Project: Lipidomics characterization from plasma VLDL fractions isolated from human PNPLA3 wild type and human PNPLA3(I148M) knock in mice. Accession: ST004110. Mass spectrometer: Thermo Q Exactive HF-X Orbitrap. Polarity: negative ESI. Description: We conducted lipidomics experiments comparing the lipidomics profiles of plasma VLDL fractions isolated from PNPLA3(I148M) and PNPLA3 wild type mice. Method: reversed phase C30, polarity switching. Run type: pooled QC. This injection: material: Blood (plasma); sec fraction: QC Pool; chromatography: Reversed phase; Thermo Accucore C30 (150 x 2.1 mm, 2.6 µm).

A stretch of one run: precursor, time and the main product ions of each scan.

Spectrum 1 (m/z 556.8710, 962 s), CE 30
m/e	RelativeIntensity
93.0166	100
125.8839	29
126.0096	28
149.8092	32
168.1705	30
180.2131	34
351.7547	30
389.4001	29
536.4960	39

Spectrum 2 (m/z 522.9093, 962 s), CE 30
m/e	RelativeIntensity
59.0127	100
74.9139	12
74.9953	11
329.7331	14
395.3902	12
427.0885	12
444.1743	11
479.4828	38
493.4999	35

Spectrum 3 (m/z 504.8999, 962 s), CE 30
m/e	RelativeIntensity
111.8621	65
197.8614	76
222.2835	77
271.2641	84
288.9184	82
357.2122	83
446.0796	96
462.3797	100

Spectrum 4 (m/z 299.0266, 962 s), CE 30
m/e	RelativeIntensity
95.8923	7
269.2494	9
282.9953	80
299.0266	100

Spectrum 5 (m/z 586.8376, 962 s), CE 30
m/e	RelativeIntensity
61.9483	85
170.0133	82
222.1832	87
224.9078	100

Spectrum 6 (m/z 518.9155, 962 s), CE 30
m/e	RelativeIntensity
69.0093	77
83.8825	76
88.0392	73
115.1204	83
213.9687	100
221.0507	88
246.7677	83
452.3603	87

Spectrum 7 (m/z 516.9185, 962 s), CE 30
m/e	RelativeIntensity
79.3608	6
87.1328	5
101.6599	6
102.9206	6
107.3554	6
118.9212	6
152.7723	6
174.7478	7
189.9001	6
210.3244	15
210.3353	100
276.4578	6
302.6065	18

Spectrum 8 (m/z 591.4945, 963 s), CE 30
m/e	RelativeIntensity
56.4923	16
58.6104	17
70.3037	17
71.1795	16
83.5297	21
90.1368	16
93.5634	18
131.4903	17
182.7844	19
213.4863	23
213.4962	100
213.5118	20
230.4317	16
302.5966	21

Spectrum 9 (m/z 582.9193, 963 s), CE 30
m/e	RelativeIntensity
69.9576	45
91.0210	84
93.0166	100
161.9638	40
196.9417	46
247.2697	40
303.2808	41
537.5199	43
566.5078	64

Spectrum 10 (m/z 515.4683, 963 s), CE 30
m/e	RelativeIntensity
53.0357	88
63.0379	95
69.9497	93
165.2030	100
308.7137	100
471.9350	100

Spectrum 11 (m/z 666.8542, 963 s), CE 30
m/e	RelativeIntensity
79.0136	33
80.8864	42
100.9327	72
106.0605	28
115.9197	100
135.9220	31
150.9885	39
158.9749	88
335.3259	38
379.4423	38
383.3213	32

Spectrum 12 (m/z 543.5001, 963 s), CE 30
m/e	RelativeIntensity
92.9971	9
130.1622	9
210.8140	15
210.8262	100
340.3863	11
481.7042	9

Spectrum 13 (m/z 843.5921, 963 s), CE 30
m/e	RelativeIntensity
74.0361	12
93.8957	11
100.9326	75
114.9002	12
115.9197	100
158.9747	87
200.0234	13
228.8067	12
318.1608	12
401.4025	12
448.7340	15
589.5754	13
661.3852	13
774.8989	14

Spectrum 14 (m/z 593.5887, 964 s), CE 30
m/e	RelativeIntensity
59.0128	63
91.0210	19
170.2167	11
174.1996	12
210.9871	42
210.9996	100
251.9694	12
272.1678	11
477.4599	16
563.5824	15
593.5878	38

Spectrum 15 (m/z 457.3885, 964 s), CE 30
m/e	RelativeIntensity
71.9216	10
93.0166	37
112.1065	10
130.8576	9
164.2023	12
173.0583	11
188.1022	10
210.9681	32
210.9871	28
211.0116	13
437.3842	12
457.3878	100

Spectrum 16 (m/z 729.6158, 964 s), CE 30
m/e	RelativeIntensity
123.1539	100
125.0920	87
139.9133	84
186.9496	90
237.7613	93
610.0095	93
628.7946	98

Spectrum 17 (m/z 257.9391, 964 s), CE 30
m/e	RelativeIntensity
68.9527	1
128.0092	23
145.9405	4
171.9554	3
187.0118	1
211.0072	14
257.9390	100

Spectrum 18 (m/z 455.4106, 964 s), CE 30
m/e	RelativeIntensity
52.9854	6
54.9348	6
59.0127	10
75.0076	7
85.0282	7
91.0210	6
112.8542	6
112.9567	5
224.9303	6
317.9845	7
365.3784	8
425.4256	7
439.3606	8
455.4105	100

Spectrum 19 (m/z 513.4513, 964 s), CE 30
m/e	RelativeIntensity
56.9987	7
65.0191	9
66.0883	7
91.0211	16
93.0168	25
300.1375	9
326.7616	8
381.4230	8
421.4063	13
501.1257	9
513.4512	100

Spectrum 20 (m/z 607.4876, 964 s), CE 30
m/e	RelativeIntensity
59.0128	100
61.9057	46
67.8852	61
92.9946	46
114.9816	52
210.2600	85
252.8073	50
305.8342	46
337.2986	51
431.9616	57
547.5445	47

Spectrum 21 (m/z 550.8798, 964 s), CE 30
m/e	RelativeIntensity
57.9156	46
59.0127	100
110.9989	42
118.9228	48
262.1013	40
521.5261	56

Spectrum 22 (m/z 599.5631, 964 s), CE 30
m/e	RelativeIntensity
77.8960	77
91.0208	100
153.8493	73
173.7838	72
186.2207	73
230.9935	79
522.5044	88

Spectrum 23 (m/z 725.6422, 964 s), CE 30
m/e	RelativeIntensity
51.0146	83
61.9873	100
95.0675	81
162.9057	98
188.1056	99
285.7885	83
385.9690	89
462.1012	89
497.3059	88

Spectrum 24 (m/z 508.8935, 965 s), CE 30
m/e	RelativeIntensity
59.0128	100
87.0809	8
106.0741	8
116.8714	8
196.2144	9
273.7398	9
396.6693	8
402.2321	9
479.4835	50

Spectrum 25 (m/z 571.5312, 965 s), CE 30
m/e	RelativeIntensity
61.9872	94
65.0945	88
77.9000	87
120.0185	90
154.9417	92
160.9014	91
271.0124	87
291.6778	89
385.7908	83
390.3550	91
408.3356	100

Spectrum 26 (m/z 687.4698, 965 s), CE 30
m/e	RelativeIntensity
52.9906	7
54.9741	8
110.9907	11
112.9846	21
158.9750	10
206.1918	11
210.8790	16
210.8908	100
412.7309	8
596.2435	11
609.1857	10

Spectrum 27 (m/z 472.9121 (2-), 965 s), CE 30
m/e	RelativeIntensity
70.4670	31
101.7206	33
139.3118	32
195.0984	31
210.8630	51
210.8696	48
210.8856	33
210.8934	30
214.5765	100
214.5880	62
249.6836	31
279.7189	35
302.6042	37
575.6691	31

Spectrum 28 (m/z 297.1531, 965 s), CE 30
m/e	RelativeIntensity
53.9145	1
149.0089	2
160.9751	2
162.2050	1
212.7757	2
212.7880	6
232.9241	1
264.9856	1
281.0154	4
297.1530	100

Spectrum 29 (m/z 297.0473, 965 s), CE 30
m/e	RelativeIntensity
67.9871	9
157.8864	9
160.9750	10
166.0091	10
210.2282	19
210.2366	78
210.2495	77
232.9232	16
265.9887	11
273.3020	9
281.0160	21
297.0473	100

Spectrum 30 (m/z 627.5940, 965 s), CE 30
m/e	RelativeIntensity
55.9942	52
81.1108	56
91.0210	100
96.9792	48
211.8369	52
236.0155	71
255.3121	61
337.1066	50
350.9416	51
472.4719	57

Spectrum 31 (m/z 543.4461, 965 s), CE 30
m/e	RelativeIntensity
60.9657	77
89.1013	82
156.0897	85
185.8430	82
270.1910	87
289.0901	86
404.4810	100
426.7707	86
481.2494	81
510.5224	90

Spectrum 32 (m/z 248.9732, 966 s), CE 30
m/e	RelativeIntensity
112.9846	2
248.9731	100

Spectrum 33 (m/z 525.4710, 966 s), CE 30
m/e	RelativeIntensity
54.0227	8
59.0127	9
91.0210	66
93.0002	10
126.9280	8
150.1143	7
159.8828	7
167.0580	8
177.1008	8
210.8859	100
433.4073	9
509.4395	78

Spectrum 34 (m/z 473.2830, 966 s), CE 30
m/e	RelativeIntensity
109.9270	3
122.9190	5
151.0498	4
155.9826	4
210.7614	45
263.1479	3
265.1895	4
269.1708	3
381.3644	5
417.7922	4
473.2824	100

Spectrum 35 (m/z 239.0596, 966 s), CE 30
m/e	RelativeIntensity
91.0210	5
195.1384	4
223.0280	100

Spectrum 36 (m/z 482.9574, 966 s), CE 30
m/e	RelativeIntensity
59.0127	44
72.9918	17
101.0397	13
150.0939	14
199.9178	13
210.7712	100
210.7837	63
323.3584	13
364.8864	14
385.8936	13
389.9612	14
399.9469	13
463.2658	13
467.3897	16

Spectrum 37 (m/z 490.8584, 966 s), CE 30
m/e	RelativeIntensity
145.0469	85
158.8236	95
283.1122	100
437.4163	98

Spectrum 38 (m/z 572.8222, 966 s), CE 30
m/e	RelativeIntensity
97.9408	88
102.0384	75
112.9843	100
127.0440	82
206.9754	86
442.2791	89
442.5107	97
447.6765	92
473.9874	96
545.0510	92

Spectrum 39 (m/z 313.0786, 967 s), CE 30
m/e	RelativeIntensity
59.0125	2
74.9897	6
83.9209	2
90.9974	2
91.0210	100
93.0003	4
113.1167	2
147.1790	2
162.2076	2
171.8919	2
187.9329	2
212.1533	20
262.9551	3
297.0465	4

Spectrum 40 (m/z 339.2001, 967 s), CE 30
m/e	RelativeIntensity
96.8675	2
116.1552	2
121.9953	2
158.0655	2
162.8884	2
167.0452	2
173.1351	2
210.8297	14
210.8427	13
244.7200	2
339.1999	100

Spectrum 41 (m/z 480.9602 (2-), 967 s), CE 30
m/e	RelativeIntensity
73.4015	10
96.3239	9
148.4068	11
153.3138	11
183.4015	9
200.7673	10
211.9592	11
214.7156	11
214.7266	48
407.5313	10
409.3106	26
451.4521	100
490.0792	11
885.8103	11

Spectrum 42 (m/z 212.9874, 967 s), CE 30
m/e	RelativeIntensity
112.9845	6
118.9231	32
128.0092	100
164.8467	3
166.9929	4
168.9886	25
169.1226	3
204.8889	3

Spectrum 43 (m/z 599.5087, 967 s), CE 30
m/e	RelativeIntensity
91.0210	100
98.9774	71
116.9276	99
139.0751	75
153.1002	66
214.8032	70
247.2247	69
316.9337	69
323.7012	68
338.2219	72
351.9532	68
488.5168	70
519.4514	73
551.0633	70

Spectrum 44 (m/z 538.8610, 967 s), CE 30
m/e	RelativeIntensity
59.0127	100
76.8913	15
88.9210	15
114.0582	15
131.0280	15
147.1409	15
174.9945	15
175.9317	16
316.9184	21
455.8310	17
469.4116	18
508.5179	36

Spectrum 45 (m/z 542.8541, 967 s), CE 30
m/e	RelativeIntensity
56.0349	13
111.9664	13
160.0733	15
175.0604	13
210.7949	100
210.8077	76
210.8174	14
211.9970	16
261.1473	14
384.1191	17

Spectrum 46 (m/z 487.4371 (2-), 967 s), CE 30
m/e	RelativeIntensity
81.7996	11
82.7773	12
97.1043	12
120.5961	12
210.8019	54
210.8149	100
210.8241	22
266.3126	12
302.5875	12
302.6038	31
347.3979	15
355.4062	13
368.9420	13
423.9600	12

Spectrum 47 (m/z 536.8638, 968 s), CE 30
m/e	RelativeIntensity
59.0127	100
121.0993	21
139.8465	19
169.1609	17
276.9270	18
337.0675	20
507.5143	24

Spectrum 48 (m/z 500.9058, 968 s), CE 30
m/e	RelativeIntensity
50.9058	16
52.0386	14
93.0166	20
100.0467	14
104.1358	18
205.0508	16
210.9772	88
210.9898	100
210.9972	20
289.8536	16
382.4615	16
410.6598	15
452.8157	16
480.4347	20

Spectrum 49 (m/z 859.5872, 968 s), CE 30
m/e	RelativeIntensity
79.0027	7
100.9326	63
115.9197	100
145.9041	11
158.9747	75
168.0424	17
211.1600	77
283.0661	9
404.9969	10
408.3505	9
519.2607	10
767.2275	9

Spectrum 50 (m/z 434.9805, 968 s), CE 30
m/e	RelativeIntensity
178.9005	30
209.0348	28
211.1328	28
211.1526	100
233.1668	28
387.9404	29

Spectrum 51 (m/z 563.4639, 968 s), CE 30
m/e	RelativeIntensity
59.0127	100
68.9207	50
150.8890	51
153.1398	50
170.1884	60
336.9369	53
445.2780	62
495.4780	99
525.4178	56

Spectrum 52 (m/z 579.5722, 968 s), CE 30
m/e	RelativeIntensity
59.0128	83
91.0210	26
245.0226	23
287.7715	26
371.7112	24
373.3437	28
375.2583	28
380.4601	27
409.8590	27
511.4723	28
524.8398	32
535.5472	37
549.5624	35
579.5724	100

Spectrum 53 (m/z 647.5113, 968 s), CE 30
m/e	RelativeIntensity
90.0095	62
92.0398	56
150.9881	100
266.9481	68
308.9145	55
472.3680	66
603.9528	73

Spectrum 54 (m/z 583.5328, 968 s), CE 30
m/e	RelativeIntensity
93.0166	60
132.0933	8
152.0992	7
163.1421	7
252.9765	9
330.7822	8
331.0812	8
388.8807	10
563.5195	12
583.5307	100

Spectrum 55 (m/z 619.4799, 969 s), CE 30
m/e	RelativeIntensity
59.9277	44
125.1488	50
150.9881	100
230.7781	43
318.2591	41
380.8087	45
435.5340	42

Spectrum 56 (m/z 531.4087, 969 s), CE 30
m/e	RelativeIntensity
105.9859	100
170.8506	98
213.1154	80
243.1356	85
438.4601	85

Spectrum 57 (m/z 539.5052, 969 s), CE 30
m/e	RelativeIntensity
56.0261	16
59.0128	17
91.0209	32
299.1890	16
348.2211	21
479.4797	16
509.5222	18
523.4548	47
539.5045	100

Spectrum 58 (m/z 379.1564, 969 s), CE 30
m/e	RelativeIntensity
88.9267	8
174.9554	65
199.0668	8
265.7167	8
311.1689	100

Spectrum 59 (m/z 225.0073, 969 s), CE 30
m/e	RelativeIntensity
53.0073	2
124.0144	3
140.0180	2
208.9764	16
210.2628	41
225.0075	100

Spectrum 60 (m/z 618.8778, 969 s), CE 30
m/e	RelativeIntensity
61.9873	23
62.0483	13
107.8510	13
133.0283	13
143.8558	12
150.9878	19
167.0186	13
174.9951	15
210.9929	40
211.0055	100
287.2202	13
395.9357	16
478.1424	12

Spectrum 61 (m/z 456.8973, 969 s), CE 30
m/e	RelativeIntensity
93.0168	100
176.1390	45
210.2569	89
241.7702	39
262.1263	42
264.2761	41
273.7389	43
280.7140	39

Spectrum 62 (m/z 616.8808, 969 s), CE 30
m/e	RelativeIntensity
99.9829	25
117.1427	27
144.0809	28
210.2592	100

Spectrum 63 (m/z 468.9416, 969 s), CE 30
m/e	RelativeIntensity
59.0127	21
59.9652	10
170.9417	10
210.8822	42
210.8946	100
257.9684	11
330.0168	10
409.0412	12
424.4248	22
453.3780	13

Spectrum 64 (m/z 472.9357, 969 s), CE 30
m/e	RelativeIntensity
56.0088	78
66.9971	87
78.0257	77
95.0783	88
169.0814	82
188.7866	84
384.0090	100
459.3648	98

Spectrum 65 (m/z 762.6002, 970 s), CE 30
m/e	RelativeIntensity
61.9873	100
78.1120	5
100.9632	4
334.1518	5
384.7600	4
414.0359	5
435.9913	4
454.2624	5
649.8333	5
658.9070	5
690.1635	5
706.5827	5

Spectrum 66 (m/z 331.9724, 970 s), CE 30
m/e	RelativeIntensity
82.8832	18
104.8715	16
108.8534	15
112.9845	19
118.9249	16
128.0091	100
195.9852	24
195.9965	23
217.9792	34

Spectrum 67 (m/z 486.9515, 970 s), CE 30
m/e	RelativeIntensity
54.9100	87
72.8961	93
115.0730	76
127.8698	78
151.1702	84
170.9960	96
252.8821	100
329.7923	91
416.1691	88

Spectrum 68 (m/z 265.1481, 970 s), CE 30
m/e	RelativeIntensity
85.8960	3
96.9590	14
112.9848	5
128.0092	4
129.0125	5
265.1479	100

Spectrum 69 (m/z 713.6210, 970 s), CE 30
m/e	RelativeIntensity
50.0187	81
70.0835	86
83.0724	97
112.9845	100
131.0136	89
192.8473	80
271.7151	89
355.2971	86
387.4395	75
436.8577	84
706.0888	89

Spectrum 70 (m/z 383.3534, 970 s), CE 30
m/e	RelativeIntensity
59.0127	40
76.9641	15
97.9820	16
127.8829	16
215.8523	18
383.3535	100

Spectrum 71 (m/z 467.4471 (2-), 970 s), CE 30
m/e	RelativeIntensity
72.6047	2
77.7945	2
87.0440	4
210.5419	18
210.5547	4
281.2480	2
302.6061	4
312.2702	2
395.3915	2
421.4385	2
423.4210	23
437.4363	15
437.6137	2
467.4466	100

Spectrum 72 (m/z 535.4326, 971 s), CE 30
m/e	RelativeIntensity
59.0127	9
111.0799	7
143.8958	8
161.8674	8
165.0175	8
166.0052	9
186.0933	8
210.2245	39
210.2372	100
223.1103	8
467.4458	15

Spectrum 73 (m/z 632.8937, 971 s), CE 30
m/e	RelativeIntensity
69.8814	29
140.1770	29
197.0583	28
210.1817	31
210.2020	56
210.2263	100
357.8060	30
463.0927	36
564.4973	33

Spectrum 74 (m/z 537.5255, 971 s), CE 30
m/e	RelativeIntensity
59.0127	100
61.0186	6
62.0088	7
78.9417	7
91.0208	7
244.7465	6
267.2885	6
271.9825	7
296.1506	6
332.1116	7
396.0727	6
506.3090	7
507.5148	43
537.5249	67

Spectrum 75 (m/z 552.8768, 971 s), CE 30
m/e	RelativeIntensity
52.9463	42
59.0128	84
91.0208	100
219.2266	36
257.1520	35
353.4180	42
406.8324	42
417.7444	43
477.2057	38
522.5317	61
537.4730	56

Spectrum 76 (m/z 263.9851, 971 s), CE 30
m/e	RelativeIntensity
128.0092	100
152.9781	3
154.9932	3
191.9575	3
195.9975	3
196.2105	2
227.8009	2
261.9893	3
262.1927	3

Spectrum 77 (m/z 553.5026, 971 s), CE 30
m/e	RelativeIntensity
50.9305	14
59.0127	23
91.0211	84
93.0004	19
122.9281	16
215.9748	15
287.1945	16
352.8051	15
400.6778	16
537.4710	100
553.5042	52

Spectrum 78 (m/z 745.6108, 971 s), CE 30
m/e	RelativeIntensity
65.9390	70
73.9933	71
78.8860	73
100.9563	82
112.9847	87
131.1675	77
158.0514	73
182.0494	73
199.9808	80
203.8289	77
247.2725	71
315.3596	89
384.9015	79
591.0151	100

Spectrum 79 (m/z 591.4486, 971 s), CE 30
m/e	RelativeIntensity
54.8271	8
59.0127	12
80.3945	9
81.4538	9
82.5505	10
83.0703	8
129.3567	9
148.6429	10
152.6235	10
154.2926	9
210.4139	47
210.4266	100
302.6055	34
523.5092	13

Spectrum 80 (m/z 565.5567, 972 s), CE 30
m/e	RelativeIntensity
59.0127	100
88.9708	10
90.9646	10
213.0976	18
213.1072	75
238.7689	11
269.7680	12
328.2028	12
423.6977	11
461.7036	13
535.5462	45
565.5564	55

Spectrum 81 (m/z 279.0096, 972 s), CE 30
m/e	RelativeIntensity
59.0255	3
123.8982	3
128.0091	100
221.0992	3
221.8358	3
225.7954	3
232.9243	9
267.9674	3

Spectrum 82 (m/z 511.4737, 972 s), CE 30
m/e	RelativeIntensity
59.0128	32
75.0076	17
91.0209	19
222.9605	12
226.0115	13
267.1472	14
435.7120	15
450.8105	14
495.4234	16
511.4723	100

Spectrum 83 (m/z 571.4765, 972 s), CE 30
m/e	RelativeIntensity
59.9336	5
59.9355	6
186.7834	5
186.7948	5
210.2372	100
215.8165	5
302.1468	6
435.4885	6
446.4443	6
466.0049	8

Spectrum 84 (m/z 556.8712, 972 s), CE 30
m/e	RelativeIntensity
68.0199	26
91.0209	38
93.0167	100
94.0162	34
111.0905	23
234.8607	26
471.7340	28
536.4940	43

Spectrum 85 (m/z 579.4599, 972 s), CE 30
m/e	RelativeIntensity
59.0128	100
103.0070	18
121.9769	16
353.0808	21
434.1174	20
549.5623	37

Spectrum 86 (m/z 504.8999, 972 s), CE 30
m/e	RelativeIntensity
112.9846	100
192.8447	85
234.2776	79
262.0977	91
282.0153	81
395.4388	87

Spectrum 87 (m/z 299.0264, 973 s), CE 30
m/e	RelativeIntensity
59.0127	10
79.9420	7
208.1839	8
212.0092	8
220.1808	7
236.1543	7
282.9955	82
299.0265	100

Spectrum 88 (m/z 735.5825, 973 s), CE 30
m/e	RelativeIntensity
110.9362	97
213.0056	97
329.7408	96
682.8675	100

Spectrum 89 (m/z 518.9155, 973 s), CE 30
m/e	RelativeIntensity
74.0997	84
138.0374	100
177.0498	91
199.1013	75
221.2444	98
229.7714	97
263.1822	84
296.7283	85
413.3074	89
415.1448	86
513.0026	87

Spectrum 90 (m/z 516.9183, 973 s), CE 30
m/e	RelativeIntensity
52.6145	10
56.6110	9
170.8759	12
189.9572	14
210.5892	14
210.5978	60
210.6102	100
217.3696	12
223.5751	12
302.5908	24
302.6104	23
485.9485	13

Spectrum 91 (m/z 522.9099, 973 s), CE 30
m/e	RelativeIntensity
59.0127	100
280.1328	14
292.8898	13
463.3304	12
479.4834	45
493.4984	53
